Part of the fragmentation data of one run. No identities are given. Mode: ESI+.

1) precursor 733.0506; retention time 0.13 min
mz,Abund
131.000,0.27
149.012,0.31
377.016,0.26
386.022,0.09
602.026,0.14
622.027,1.00
623.023,0.10
644.009,0.46

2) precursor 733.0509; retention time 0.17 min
mz,Abund
130.999,0.13
149.012,0.29
167.022,0.26
377.022,0.33
602.024,0.10
622.028,1.00
623.033,0.11
644.010,0.74
645.000,0.11

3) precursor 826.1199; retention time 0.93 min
mz,Abund
188.070,0.24
189.074,0.04
203.052,0.05
205.096,0.14
622.029,1.00
623.034,0.14

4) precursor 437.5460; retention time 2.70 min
mz,Abund
269.106,0.05
287.114,0.05
435.185,1.00

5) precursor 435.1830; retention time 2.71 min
mz,Abund
287.113,0.05
435.182,1.00

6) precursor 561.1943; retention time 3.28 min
mz,Abund
129.102,0.07
202.061,0.05
219.063,0.03
351.108,0.10
365.126,0.12
399.139,0.25
561.195,1.00

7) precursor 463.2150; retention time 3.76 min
mz,Abund
303.049,0.74
304.054,0.12
463.216,1.00

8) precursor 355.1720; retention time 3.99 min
mz,Abund
86.097,0.11
191.035,0.14
205.054,0.07
216.120,0.05
233.044,0.06
259.094,0.06
277.104,0.05
355.175,1.00

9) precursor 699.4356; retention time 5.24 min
mz,Abund
229.076,0.06
247.084,0.08
351.184,0.07
353.230,0.88
354.231,0.24
367.176,0.06
369.195,1.00
370.200,0.24
385.188,0.08
387.206,0.65
388.206,0.11
389.211,0.05
699.429,0.13

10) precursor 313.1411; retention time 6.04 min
mz,Abund
133.099,0.05
137.062,0.06
145.100,0.04
146.075,0.07
149.015,0.06
151.075,1.00
152.078,0.16
162.068,0.05
177.090,0.54
178.094,0.08
191.108,0.09
275.201,0.04

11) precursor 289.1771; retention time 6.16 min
mz,Abund
115.053,0.05
116.063,0.04
117.069,0.07
121.064,0.06
137.061,0.07
145.062,0.14
147.081,0.09
151.067,0.05
158.071,0.10
160.087,0.57
161.009,0.05
161.061,0.08
161.093,0.10
174.066,0.07
175.074,0.04
176.083,0.85
177.091,0.18
189.095,0.06
191.106,1.00
192.113,0.07

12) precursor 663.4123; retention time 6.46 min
mz,Abund
229.072,0.09
231.090,0.06
247.086,0.14
261.098,0.04
269.106,0.18
270.108,0.03
273.101,0.09
285.101,0.08
287.116,0.19
333.171,0.04
335.220,0.06
351.182,0.23
352.186,0.07
369.194,1.00
370.197,0.21
371.196,0.04
387.202,0.28
388.210,0.08
663.414,0.27

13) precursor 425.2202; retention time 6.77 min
mz,Abund
98.980,0.04
149.010,0.05
315.163,0.32
316.165,0.07
333.174,1.00
334.176,0.24
351.185,0.37
352.186,0.12

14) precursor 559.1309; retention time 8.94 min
mz,Abund
223.061,0.06
225.039,0.08
299.063,0.05
356.070,0.07
357.067,0.11
559.130,1.00

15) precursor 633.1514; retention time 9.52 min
mz,Abund
91.058,0.03
167.053,0.03
223.062,0.11
224.064,0.06
225.045,0.04
283.045,0.03
285.009,0.04
286.010,0.05
287.007,0.06
299.063,0.06
300.064,0.06
301.060,0.13
355.068,0.10
356.071,0.08
357.069,0.17
358.071,0.04
359.032,0.04
360.030,0.03
361.022,0.03
373.099,0.03
431.091,0.03
633.150,1.00

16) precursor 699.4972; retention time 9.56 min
mz,Abund
131.084,0.04
355.300,0.09
384.326,1.00
385.327,0.20
401.353,0.54
402.357,0.07
601.520,0.10
602.521,0.05
665.599,0.44
666.603,0.13

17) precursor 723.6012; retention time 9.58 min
mz,Abund
601.520,0.01
623.501,0.01
721.479,0.01
723.601,1.00

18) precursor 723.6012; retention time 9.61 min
mz,Abund
601.519,0.09
602.520,0.03
623.503,0.09
721.473,0.08
723.600,1.00

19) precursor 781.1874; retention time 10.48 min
mz,Abund
184.073,1.00
185.076,0.03
223.063,0.06
299.065,0.09
301.061,0.06
355.072,0.12
356.072,0.07
357.068,0.12
358.061,0.04
359.027,0.04
360.030,0.04
372.102,0.03
431.087,0.03
781.188,0.70

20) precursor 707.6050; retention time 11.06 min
mz,Abund
705.586,0.01
707.607,1.00

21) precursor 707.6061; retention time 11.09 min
mz,Abund
607.395,0.01
705.592,0.08
707.606,1.00

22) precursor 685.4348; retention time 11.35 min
mz,Abund
683.412,0.05
683.452,0.07
685.439,1.00

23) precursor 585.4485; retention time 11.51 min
mz,Abund
529.380,0.04
585.451,1.00

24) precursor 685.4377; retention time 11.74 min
mz,Abund
683.410,0.01
685.436,1.00

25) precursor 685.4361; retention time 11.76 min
mz,Abund
685.437,1.00

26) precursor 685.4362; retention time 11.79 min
mz,Abund
685.436,1.00

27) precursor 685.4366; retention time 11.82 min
mz,Abund
685.436,1.00

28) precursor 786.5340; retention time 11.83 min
mz,Abund
123.093,0.10
124.086,1.00
125.082,0.34
127.087,0.04
128.106,0.06
184.078,0.04
551.329,0.04
552.336,0.04
607.386,0.08
608.388,0.04
663.455,0.09
664.459,0.04

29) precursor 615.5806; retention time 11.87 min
mz,Abund
613.545,0.03
615.581,1.00

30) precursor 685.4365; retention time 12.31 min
mz,Abund
683.441,0.03
685.436,1.00

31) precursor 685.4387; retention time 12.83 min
mz,Abund
685.434,1.00
685.523,0.04
685.600,0.03

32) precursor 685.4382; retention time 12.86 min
mz,Abund
683.383,0.03
685.435,1.00

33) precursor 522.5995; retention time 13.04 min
mz,Abund
237.106,0.05
270.315,0.05
381.334,0.04
522.597,1.00

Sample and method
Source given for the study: food metagenome
Acquired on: maXis
Extract: ethanol extraction
Method: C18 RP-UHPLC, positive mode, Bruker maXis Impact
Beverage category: plant
Material: roots 2-pressed juice
Study: GFOP beverage
Tags: food, beverage
Repository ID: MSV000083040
